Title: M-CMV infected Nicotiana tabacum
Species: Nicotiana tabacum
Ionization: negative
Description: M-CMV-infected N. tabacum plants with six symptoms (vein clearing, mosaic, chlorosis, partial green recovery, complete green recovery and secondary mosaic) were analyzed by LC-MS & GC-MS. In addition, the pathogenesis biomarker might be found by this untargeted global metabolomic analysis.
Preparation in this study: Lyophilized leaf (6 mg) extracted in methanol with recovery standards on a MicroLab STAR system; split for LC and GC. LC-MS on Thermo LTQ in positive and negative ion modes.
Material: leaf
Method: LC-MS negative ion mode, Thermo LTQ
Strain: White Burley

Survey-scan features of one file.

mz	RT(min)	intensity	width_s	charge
383.1	1.52	1.6e3	3	-
318.5	1.52	1.3e3	15	-
323.2	1.52	1.1e3	3	-
296.2	1.52	9.7e2	3	-
358.1	1.52	6.7e2	3	-
355.1	1.52	6.4e2	4	-
267.1	1.53	2.4e3	2	-
309.1	1.53	1.1e3	3	1
367.2	1.54	3.9e3	3	-
501.2	1.54	2.1e3	3	1
343.2	1.55	2.1e3	2	-
382.2	1.55	1.6e3	2	-
270.2	1.55	8.9e2	3	-
359.3	1.55	7.2e2	2	-
499.2	1.55	6.1e2	3	-
727.3	1.56	2.7e3	2	1
423.2	1.56	1.0e3	3	-
302.1	1.56	7.7e2	3	-
138.0	1.57	5.1e3	2	-
469.1	1.57	2.2e3	2	-
432.1	1.57	1.7e3	2	1
407.2	1.57	7.5e2	3	-
238.1	1.57	6.5e2	2	-
424.2	1.57	6.3e2	3	-
827.1	1.58	7.7e2	2	-
375.2	1.58	6.9e2	3	-
251.0	1.59	4.5e3	2	1
971.7	1.59	1.6e3	2	1
454.0	1.59	9.3e2	3	-
350.2	1.59	9.0e2	1	-
395.1	1.59	7.6e2	3	1
206.3	1.60	1.9e3	3	-
268.2	1.60	1.2e3	2	-
327.2	1.60	9.4e2	3	-
313.1	1.60	6.1e2	3	-
269.0	1.60	3.5e3	2	-
172.0	1.60	2.7e3	2	-
427.9	1.60	1.8e3	3	-
176.1	1.60	1.4e3	3	-
437.1	1.60	1.4e3	5	-
363.2	1.60	9.5e2	2	-
356.0	1.60	7.9e2	2	-
314.3	1.60	6.6e2	3	-
487.3	1.60	6.1e2	3	-
175.0	1.61	4.5e3	2	-
217.1	1.61	4.4e3	2	-
377.1	1.61	3.2e3	2	1
372.2	1.61	1.5e3	2	-
195.1	1.61	1.4e3	4	-
160.3	1.61	1.2e3	11	-
330.2	1.61	7.9e2	2	-
437.2	1.61	5.9e2	4	-
421.1	1.62	4.1e3	2	1
373.1	1.62	1.9e3	2	-
208.1	1.62	1.4e3	4	-
348.1	1.62	7.6e2	3	-
549.1	1.62	7.5e2	3	-
281.3	1.63	2.3e3	3	-
380.2	1.63	2.0e3	1	-
240.0	1.63	1.8e3	3	-
325.1	1.63	1.6e3	3	-
666.3	1.64	5.5e3	3	1
263.1	1.64	3.2e3	2	-
229.1	1.64	3.0e3	3	1
379.2	1.64	7.1e2	5	-
494.2	1.65	9.4e2	4	1
110.1	1.65	8.3e2	3	-
86.3	1.65	9.7e2	7	-
291.2	1.65	9.7e2	2	-
443.2	1.65	8.2e2	2	-
421.2	1.66	1.1e3	3	-
370.1	1.66	1.0e3	2	-
356.0	1.66	8.6e2	2	-
361.3	1.66	8.1e2	3	-
357.2	1.67	4.6e3	3	1
403.1	1.67	1.0e3	3	1
420.3	1.67	8.0e2	3	-
943.0	1.68	3.0e3	5	-
154.1	1.68	1.9e3	2	-
266.1	1.68	1.8e3	2	-
267.1	1.68	1.4e3	2	-
228.1	1.68	9.6e2	3	-
430.2	1.69	4.5e3	2	1
236.1	1.69	1.3e3	4	-
369.2	1.70	2.8e3	2	-
301.0	1.70	2.3e3	2	1
304.2	1.70	9.5e2	2	-
244.2	1.70	8.1e2	8	-
434.2	1.70	6.2e2	3	-
367.2	1.70	4.8e3	2	1
384.1	1.70	3.1e3	2	-
251.0	1.70	2.1e3	4	-
529.2	1.70	1.1e3	2	-
433.2	1.70	8.9e2	3	-
393.1	1.71	1.8e3	2	1
352.2	1.71	1.2e3	4	-
355.1	1.71	1.2e3	3	-
376.1	1.71	9.4e2	3	-
252.1	1.71	7.7e2	3	-
328.1	1.72	1.8e3	2	-
